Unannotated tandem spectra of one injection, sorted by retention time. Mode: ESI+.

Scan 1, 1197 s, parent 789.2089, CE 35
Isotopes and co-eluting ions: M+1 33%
strong (>30%): 333.0279
medium (5-30%): 318.0851 494.9703 375.1485 656.9063 465.0811
weak (<5%): 627.1518 317.2048

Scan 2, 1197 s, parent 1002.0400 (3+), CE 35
strong (>30%): 970.5969 976.5549 980.2336 983.9670 921.6265 964.5365 974.4130 961.2935 975.8496 1317.4563

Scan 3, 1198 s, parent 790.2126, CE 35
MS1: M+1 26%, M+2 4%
strong (>30%): 333.2810 334.2179 769.8719 771.9572
medium (5-30%): 626.9223 465.1570 729.6736 318.1447 744.2905 466.3591

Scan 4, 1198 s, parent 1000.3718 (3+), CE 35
strong (>30%): 969.8193 975.4164 920.9188 979.7847 960.4027 946.0090 966.2054 983.1473 1317.0948 915.0063

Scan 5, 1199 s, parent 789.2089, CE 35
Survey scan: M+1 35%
strong (>30%): 333.0779
medium (5-30%): 318.0346 494.9995 465.0023 656.6907
weak (<5%): 375.0474 317.2274 626.9768 477.0202

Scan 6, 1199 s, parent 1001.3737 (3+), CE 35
strong (>30%): 975.6873 979.8441 969.9304 982.9690 964.0046 1316.9164 976.5253
medium (5-30%): 983.8763 940.5090 915.5748

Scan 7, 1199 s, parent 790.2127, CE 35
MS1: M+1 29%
strong (>30%): 334.1201 333.2291 716.1172 736.1745
medium (5-30%): 466.1060 769.8264 721.2249 681.9006 579.3303 635.0923

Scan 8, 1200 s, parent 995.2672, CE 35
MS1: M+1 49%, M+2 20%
strong (>30%): 333.1529 318.1794
medium (5-30%): 339.1519 961.8273 974.6407 971.3596 832.7532 964.6515 909.8662 968.3673

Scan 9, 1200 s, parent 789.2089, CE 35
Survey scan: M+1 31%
strong (>30%): 333.1104
medium (5-30%): 318.0877 656.7348 375.0510 494.8935 317.1861
weak (<5%): 465.0325 627.0257 477.1186

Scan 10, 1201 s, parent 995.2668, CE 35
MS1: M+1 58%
strong (>30%): 333.1987 971.4595 339.0336 500.9913
medium (5-30%): 936.3989 495.1409 941.3456 950.6134 948.0417 317.0625

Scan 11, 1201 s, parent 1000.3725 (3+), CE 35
strong (>30%): 975.5951 979.5920 969.5994 964.3147 1418.9561
medium (5-30%): 970.2914 1316.5463 920.9718 982.8142 983.4816

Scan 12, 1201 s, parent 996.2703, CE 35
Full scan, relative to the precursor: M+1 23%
strong (>30%): 937.0786 981.3081 965.6077 910.7268
medium (5-30%): 932.2192 857.4575 940.3788 980.5198 962.2565 956.2629

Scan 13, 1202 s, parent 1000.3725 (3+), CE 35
strong (>30%): 975.4399 969.4377 979.4474 1316.1436 982.4006 920.7979 966.1345
medium (5-30%): 973.9501 946.9795 1308.0128

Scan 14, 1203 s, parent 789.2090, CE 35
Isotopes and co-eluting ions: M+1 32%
strong (>30%): 333.1663
medium (5-30%): 318.1183 494.9716 375.1335 656.4947
weak (<5%): 465.0585 626.9793 317.1102 753.5013 657.1319

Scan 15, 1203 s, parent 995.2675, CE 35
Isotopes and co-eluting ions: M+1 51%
strong (>30%): 333.0103 913.6381 500.9634 339.0713
medium (5-30%): 965.6898 955.7698 946.4045 793.0118 317.1677 917.2462

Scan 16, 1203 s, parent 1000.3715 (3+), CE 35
strong (>30%): 975.4729 979.6389 969.7281 921.0724 966.2213 964.0719 940.1824 1317.0647
medium (5-30%): 951.2777 1418.2557

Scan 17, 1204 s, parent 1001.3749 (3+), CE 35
strong (>30%): 979.8257 976.1718 983.3268 970.1033 966.2952 975.5352 969.4509 1317.0836 964.4583 985.5527

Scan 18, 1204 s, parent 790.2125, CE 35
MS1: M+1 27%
strong (>30%): 333.1823 334.1790 318.0547
medium (5-30%): 657.7681 772.9046 376.0352 768.4039 614.1659 609.0351 477.2309

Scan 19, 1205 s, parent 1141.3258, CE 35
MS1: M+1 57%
strong (>30%): 1082.4905 1122.5154 1083.5577
medium (5-30%): 1123.6263
weak (<5%): 1112.5012 1011.8146 1078.4683

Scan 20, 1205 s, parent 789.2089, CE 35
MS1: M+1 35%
strong (>30%): 333.1133
medium (5-30%): 318.1272 494.9763 465.2606 752.7304 656.7308 375.1943
weak (<5%): 773.3120 477.0974 494.3068

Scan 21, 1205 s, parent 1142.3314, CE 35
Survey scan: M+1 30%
strong (>30%): 1083.5044 1123.5437
medium (5-30%): 1084.5859 1124.3724 1082.4504 1012.5530 1101.7419
weak (<5%): 916.5718 1011.7264 838.9583

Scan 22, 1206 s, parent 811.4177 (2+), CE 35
strong (>30%): 736.5304 679.9925
medium (5-30%): 665.9756 737.3793 788.0154 1164.4536 1165.4395 680.9309 723.0381 722.3150

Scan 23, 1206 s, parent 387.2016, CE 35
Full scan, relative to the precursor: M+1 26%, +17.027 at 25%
strong (>30%): 207.1172 225.0081
medium (5-30%): 203.0175 369.0418 316.1331 149.1227 298.1372 188.8024 313.2493 359.1492

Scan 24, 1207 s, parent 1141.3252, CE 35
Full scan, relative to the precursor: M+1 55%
strong (>30%): 1082.5468 1083.6255 1122.4119
medium (5-30%): 1123.5110 1081.5032 1011.4276
weak (<5%): 1112.5549 915.5291 1113.6304 1055.3467

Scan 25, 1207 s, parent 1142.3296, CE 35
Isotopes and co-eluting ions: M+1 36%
strong (>30%): 1083.5861 1123.5360 1084.5610
medium (5-30%): 1082.8817 1124.5923 1055.6650 1113.2920 1012.2817
weak (<5%): 1013.1584 917.5682

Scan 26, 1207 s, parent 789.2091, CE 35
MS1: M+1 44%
strong (>30%): 333.0431
medium (5-30%): 318.0308 656.7852 465.0690 748.5510 494.9301
weak (<5%): 773.4627 375.1355 771.1496 760.3003

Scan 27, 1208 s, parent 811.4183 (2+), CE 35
strong (>30%): 736.9651 736.2049 679.7661 680.5440 1164.4634
medium (5-30%): 788.0576 665.8419 666.5753 1165.4709 1221.4791

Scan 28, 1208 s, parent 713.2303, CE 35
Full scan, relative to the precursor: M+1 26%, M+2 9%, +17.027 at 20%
strong (>30%): 698.5970 654.4194 586.9544 465.0969 577.1110 681.0335 496.0742 589.7977 695.4614 638.6686

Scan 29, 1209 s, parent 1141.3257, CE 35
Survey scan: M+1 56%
strong (>30%): 1082.4718 1122.5680 1083.5908
medium (5-30%): 1123.6821 1054.4415
weak (<5%): 1112.5104 1011.7161 1010.9829

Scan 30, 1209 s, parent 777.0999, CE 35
strong (>30%): 606.8288 748.2821 721.4228
medium (5-30%): 746.8021 752.1287 713.8605 736.0316 758.2238 753.5258 654.3959

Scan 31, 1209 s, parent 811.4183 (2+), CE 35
strong (>30%): 736.5441 680.0181
medium (5-30%): 1164.3774 722.5999 666.0764 788.1257 1165.4087 680.9287 737.3532 1221.5002

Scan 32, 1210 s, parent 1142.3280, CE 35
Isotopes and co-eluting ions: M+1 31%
strong (>30%): 1083.4893 1123.5657 1084.5532
medium (5-30%): 1082.8247 1124.5653 1012.6564
weak (<5%): 1055.5522 1113.4355 1051.4861

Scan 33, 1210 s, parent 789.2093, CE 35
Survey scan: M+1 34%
strong (>30%): 333.1486
medium (5-30%): 318.1348 656.9684 495.0389 375.1694 465.0444 772.5048 754.3645
weak (<5%): 689.8602 737.1212

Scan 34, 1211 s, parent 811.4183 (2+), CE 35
strong (>30%): 736.6086 680.0479
medium (5-30%): 1164.4214 737.4651 666.5369 1165.3868 723.0301 788.0606 680.8796 793.6330

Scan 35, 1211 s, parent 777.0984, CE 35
strong (>30%): 606.8184 759.9845 718.7661 607.4736 743.5102 752.3564 757.9293 601.0113
medium (5-30%): 738.8129 746.1738

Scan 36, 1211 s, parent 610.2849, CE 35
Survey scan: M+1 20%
strong (>30%): 448.1359 397.2189
medium (5-30%): 449.1340 398.2227 577.1935 195.1479 365.2048 368.1901 436.1248 578.2408

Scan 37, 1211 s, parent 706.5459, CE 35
strong (>30%): 606.8740 658.1079 681.9192
medium (5-30%): 668.9365 593.6464 659.0373 396.6817 655.6518 662.5323 682.8631

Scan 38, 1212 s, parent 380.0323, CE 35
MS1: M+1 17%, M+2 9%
strong (>30%): 311.9603 311.0500
medium (5-30%): 309.9890

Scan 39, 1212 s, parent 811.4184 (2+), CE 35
strong (>30%): 736.9516 680.0884 736.2644
medium (5-30%): 788.1564 722.6387 1165.4806 1164.4834 666.4653 680.9991 1222.4697

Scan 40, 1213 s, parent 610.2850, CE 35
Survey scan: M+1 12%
strong (>30%): 448.2089 397.1906
medium (5-30%): 398.2197 449.2602 577.2602 195.0847 436.0887 365.1288 368.1575 236.1344

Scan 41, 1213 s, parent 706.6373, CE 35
strong (>30%): 606.8128 612.1126 650.1241 658.4167 607.8458 682.0060 654.5700 690.9135
medium (5-30%): 396.3183 676.7188

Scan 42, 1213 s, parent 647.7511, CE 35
strong (>30%): 612.1063 606.9431 631.3090

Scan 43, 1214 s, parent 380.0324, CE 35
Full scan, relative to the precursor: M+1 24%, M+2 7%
strong (>30%): 311.9440
medium (5-30%): 311.1401 310.0688

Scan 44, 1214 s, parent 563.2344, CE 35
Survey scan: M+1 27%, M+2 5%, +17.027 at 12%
strong (>30%): 534.1851 503.9429 343.4019
medium (5-30%): 470.8433 400.2062 488.8187 553.8591 475.3710 385.9836 401.2101

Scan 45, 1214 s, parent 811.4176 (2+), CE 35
strong (>30%): 736.9593 680.4092 736.2146 679.7011
medium (5-30%): 1164.3950 788.0941 722.9747 666.4546 1165.4436 1221.4636

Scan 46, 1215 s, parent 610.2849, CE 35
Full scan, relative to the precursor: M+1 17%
strong (>30%): 397.1935 448.2047
medium (5-30%): 449.3051 577.2335 398.2003 195.0846 436.1380 365.2214 368.1125 236.1692

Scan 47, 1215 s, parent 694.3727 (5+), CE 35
strong (>30%): 821.5690
medium (5-30%): 797.1073 845.6940 628.9636 792.9835 778.5134 798.0330 561.5569 817.0615
weak (<5%): 748.5643

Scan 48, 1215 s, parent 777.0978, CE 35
strong (>30%): 606.7942 752.1095 713.7420 748.1077 718.8075 733.3029 681.8624 721.3459 702.2404 574.5279

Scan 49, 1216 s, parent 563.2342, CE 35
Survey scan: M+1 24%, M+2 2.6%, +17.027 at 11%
strong (>30%): 554.1920 533.7662 395.0641 534.8881 369.1609 475.4616
medium (5-30%): 474.2134 327.2330 517.3300 515.4493

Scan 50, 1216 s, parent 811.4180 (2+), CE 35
strong (>30%): 736.5680 680.0146
medium (5-30%): 1164.4348 737.5456 788.1212 1165.5359 666.5109 680.8737 723.1151 665.7894

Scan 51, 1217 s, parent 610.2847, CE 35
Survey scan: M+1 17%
strong (>30%): 448.1760 397.2620
medium (5-30%): 449.2021 398.2730 577.1943 195.1024 365.1825 436.1118 368.1723 578.3116

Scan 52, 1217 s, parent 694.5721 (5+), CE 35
strong (>30%): 821.4398 797.0604
medium (5-30%): 845.5715 778.3939 793.0976 629.0339 894.2331 797.8972 1026.6980 564.0132

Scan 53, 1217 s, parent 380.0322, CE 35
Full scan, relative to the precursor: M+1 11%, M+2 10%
strong (>30%): 311.9524 311.0878
medium (5-30%): 310.0619

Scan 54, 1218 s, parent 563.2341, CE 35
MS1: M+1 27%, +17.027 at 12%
strong (>30%): 475.0490 477.3251 545.3290 448.1979 547.2188 493.9362 529.7099 395.1770 496.2015 432.1152

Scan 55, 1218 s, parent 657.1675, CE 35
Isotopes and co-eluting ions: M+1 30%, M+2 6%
strong (>30%): 495.1465 333.0776 630.6461 481.2885
medium (5-30%): 638.9830 453.2027 548.1630 371.2354 629.2173 564.9271

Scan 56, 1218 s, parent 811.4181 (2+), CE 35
strong (>30%): 736.5749 680.0812
medium (5-30%): 666.0735 1164.4292 722.7006 737.3871 788.0764 1165.4583 680.9569 1065.4146

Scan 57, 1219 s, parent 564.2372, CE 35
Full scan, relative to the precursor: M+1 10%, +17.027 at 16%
strong (>30%): 534.5057 535.2175 549.0292 519.9332
medium (5-30%): 402.2271 449.7968 224.0451 372.4470 214.9534 547.3900

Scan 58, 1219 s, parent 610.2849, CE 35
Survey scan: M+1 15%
strong (>30%): 448.1824 397.1944
medium (5-30%): 398.2576 449.2157 577.2226 195.1056 365.1621 368.1293 436.2962 236.1863

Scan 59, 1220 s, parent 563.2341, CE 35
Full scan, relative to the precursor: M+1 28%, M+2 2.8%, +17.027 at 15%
strong (>30%): 534.0557 513.8473 544.9380 401.2283
medium (5-30%): 543.9763 308.0156 370.4415 496.9362 297.1393 350.3057

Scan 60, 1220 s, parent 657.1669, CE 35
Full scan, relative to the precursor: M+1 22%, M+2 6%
strong (>30%): 639.3018 495.2427 333.2015 638.6572 481.2725 627.0587
medium (5-30%): 428.2415 621.3474 513.4942 560.4750

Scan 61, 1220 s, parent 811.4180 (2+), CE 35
strong (>30%): 736.9417 680.0482 736.2586 666.1049
medium (5-30%): 788.1141 1164.4138 1165.4326 723.1736 680.9040 793.5211

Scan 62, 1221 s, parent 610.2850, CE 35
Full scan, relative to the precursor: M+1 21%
strong (>30%): 397.2052 448.2286
medium (5-30%): 577.2217 449.2181 398.2350 195.0959 436.0892 365.1698 368.1976 236.2399

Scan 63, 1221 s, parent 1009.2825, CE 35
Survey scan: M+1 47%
strong (>30%): 347.1708 991.3989 978.7299 508.9528 338.9909 977.2009 918.9547 786.0258 683.6719 829.8783

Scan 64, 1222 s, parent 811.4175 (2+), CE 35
strong (>30%): 736.5444 680.0422
medium (5-30%): 1164.4324 737.4073 666.5697 1165.5205 788.1000 723.0474 665.7825 681.0151

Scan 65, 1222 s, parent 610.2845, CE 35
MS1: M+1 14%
strong (>30%): 448.1440 397.1895
medium (5-30%): 449.1702 398.1993 577.2426 195.1283 365.2326 436.1345 368.1788 236.1392

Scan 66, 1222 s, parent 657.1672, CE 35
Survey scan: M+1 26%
strong (>30%): 576.2009 595.5378 333.3428 426.1432 348.4245 480.9869 638.2432 581.0226 435.1967 639.1359

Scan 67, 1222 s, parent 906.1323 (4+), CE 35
strong (>30%): 1121.4680 1088.4885 1115.1742
medium (5-30%): 1082.3467 1159.2505 1170.3002 1120.7872 1109.5562 1131.6349 1115.7975

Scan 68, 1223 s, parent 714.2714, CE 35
strong (>30%): 696.8881 685.3299 561.1306 697.6317
medium (5-30%): 360.1049

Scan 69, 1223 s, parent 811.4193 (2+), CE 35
strong (>30%): 736.5536 680.0151
medium (5-30%): 737.4442 666.0876 1164.4377 722.6705 1165.5430 680.8710 788.6092 1222.4526

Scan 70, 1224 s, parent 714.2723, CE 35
strong (>30%): 697.1088 695.3809 359.9548 700.0390 643.6306
medium (5-30%): 698.2648 561.1353

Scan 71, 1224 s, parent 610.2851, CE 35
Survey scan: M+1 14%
strong (>30%): 448.2203 397.2059
medium (5-30%): 577.2510 398.1862 449.2890 195.0496 365.1525 436.0419 368.1484 578.2045

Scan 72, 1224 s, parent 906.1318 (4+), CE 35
strong (>30%): 1121.9011 1115.6550 1089.0265 1082.5996 1121.0842 1088.0306
medium (5-30%): 1159.4746 1169.9210 1170.7598 1016.3787

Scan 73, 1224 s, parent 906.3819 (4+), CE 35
strong (>30%): 1121.2395 1088.2562 1115.3130 1121.9205 1131.9189 1170.2407 877.9577
medium (5-30%): 1164.4326 1159.4961 1109.2521

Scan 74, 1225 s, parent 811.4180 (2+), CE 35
strong (>30%): 680.0178 736.9689 736.2397
medium (5-30%): 722.5757 1164.4556 666.4530 1165.4938 788.0545 665.7302 1065.3322

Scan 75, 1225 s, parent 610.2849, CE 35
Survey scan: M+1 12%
strong (>30%): 448.1080 397.2106
medium (5-30%): 577.2305 398.2491 449.1668 195.1202 365.2217 436.1538 368.1974 236.1761

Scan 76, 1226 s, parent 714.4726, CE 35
strong (>30%): 697.0984 695.1599 643.9061 697.8343 690.5699 560.8758 689.5458

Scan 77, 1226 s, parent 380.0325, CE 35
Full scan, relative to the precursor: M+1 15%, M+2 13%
strong (>30%): 311.9715
medium (5-30%): 310.9959 310.0087

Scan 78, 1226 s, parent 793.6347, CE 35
strong (>30%): 747.7900 774.6138 750.7869 770.1126 760.2526 776.5234

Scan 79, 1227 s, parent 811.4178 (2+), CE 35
strong (>30%): 736.6116 680.4223
medium (5-30%): 679.7421 666.0926 737.4520 1164.4419 1165.4484 722.6677 788.5187 1222.5358

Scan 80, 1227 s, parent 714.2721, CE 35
strong (>30%): 697.1424 690.8085 695.1230 359.9355 689.3576 652.9973

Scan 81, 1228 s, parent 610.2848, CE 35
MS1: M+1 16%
strong (>30%): 448.1581 397.1997
medium (5-30%): 449.1281 398.1953 577.1923 195.1647 365.2262 436.1385 368.2159 236.2297

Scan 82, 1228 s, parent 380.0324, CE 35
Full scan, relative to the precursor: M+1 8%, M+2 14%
strong (>30%): 311.9405 311.1418
medium (5-30%): 310.1452

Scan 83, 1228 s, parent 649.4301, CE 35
strong (>30%): 633.7246
medium (5-30%): 560.9756 360.0206 472.8700

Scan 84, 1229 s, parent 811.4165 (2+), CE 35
strong (>30%): 736.5629 680.0708
medium (5-30%): 666.0523 737.3958 1164.4763 1165.4484 788.1042 680.9720 723.0873 1221.4543

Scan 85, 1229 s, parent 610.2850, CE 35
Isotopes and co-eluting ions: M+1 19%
strong (>30%): 448.1519 397.2434
medium (5-30%): 398.2446 449.1703 577.1832 195.1620 365.2121 436.1458 368.1367 236.1807

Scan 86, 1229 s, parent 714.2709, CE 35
strong (>30%): 696.9608 685.4760 561.2043
medium (5-30%): 699.7333 695.0681

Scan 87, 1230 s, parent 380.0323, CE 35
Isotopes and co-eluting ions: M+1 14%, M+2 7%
strong (>30%): 311.9619
medium (5-30%): 311.0052 310.0129

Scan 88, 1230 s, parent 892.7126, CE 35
strong (>30%): 747.7359 870.7540 866.6114 868.7532 876.1435 871.5499 847.1694 862.4381 865.4252 360.0130

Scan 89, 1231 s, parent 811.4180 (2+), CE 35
strong (>30%): 736.5818 680.0552
medium (5-30%): 1164.4070 737.4443 722.6246 1165.4204 788.0864 680.9907 665.7841 666.5181

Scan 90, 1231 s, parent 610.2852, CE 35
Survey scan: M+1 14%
strong (>30%): 448.1561 397.2454
medium (5-30%): 577.2210 449.1474 398.2284 195.1118 365.2601 436.1011 368.1974 236.1705

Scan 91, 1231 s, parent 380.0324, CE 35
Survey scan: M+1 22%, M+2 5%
strong (>30%): 311.9581 311.0376
medium (5-30%): 310.0129

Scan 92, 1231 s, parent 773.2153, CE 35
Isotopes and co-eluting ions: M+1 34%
strong (>30%): 317.0813
medium (5-30%): 302.0576 611.0365 359.2350 754.2184 449.1511 479.0018 640.8594
weak (<5%): 745.4163 656.0884

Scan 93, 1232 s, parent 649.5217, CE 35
strong (>30%): 630.8832 625.6216 637.3725
medium (5-30%): 501.3735 499.3177 401.9478 587.2263 614.6057 583.1778 572.1840

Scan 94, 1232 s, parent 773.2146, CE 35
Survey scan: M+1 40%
strong (>30%): 317.1106
medium (5-30%): 302.1230 479.0097 641.0735 359.2286
weak (<5%): 449.1236 611.1787 640.4593 461.1434 755.2585

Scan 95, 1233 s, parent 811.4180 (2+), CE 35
strong (>30%): 736.9465 680.0714 736.2307
medium (5-30%): 1164.4263 787.9892 666.5004 722.5825 1165.4854 680.9750 665.7645

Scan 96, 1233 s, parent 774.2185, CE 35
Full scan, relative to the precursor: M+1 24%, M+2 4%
strong (>30%): 317.1609 318.2005 741.7181
medium (5-30%): 747.2332 612.3558 448.9537 594.1483 598.1735 358.2501 756.4619

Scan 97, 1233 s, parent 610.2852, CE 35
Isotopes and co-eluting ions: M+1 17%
strong (>30%): 397.2211 448.1343
medium (5-30%): 398.2432 577.1843 449.1702 195.1163 365.2377 436.0747 368.1620 236.1615

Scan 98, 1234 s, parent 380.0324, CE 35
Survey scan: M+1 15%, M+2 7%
strong (>30%): 311.9499 311.0951
medium (5-30%): 310.0527

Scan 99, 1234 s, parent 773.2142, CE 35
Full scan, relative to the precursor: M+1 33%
strong (>30%): 317.0877
medium (5-30%): 302.1204 640.9692 449.1108 359.1428 479.1073 611.0202

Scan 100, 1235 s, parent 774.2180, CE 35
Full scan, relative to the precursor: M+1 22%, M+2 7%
strong (>30%): 317.1231 318.1051
medium (5-30%): 611.9918 613.4516 668.9521 641.9272 479.1884 448.9774 760.1981 614.1914

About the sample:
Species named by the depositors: Spinacia oleracea
Instrument: LTQ-FT (Thermo Fisher Scientific)
Run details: treatment: no film; tissue: leaf; organism: Spinacia oleracea
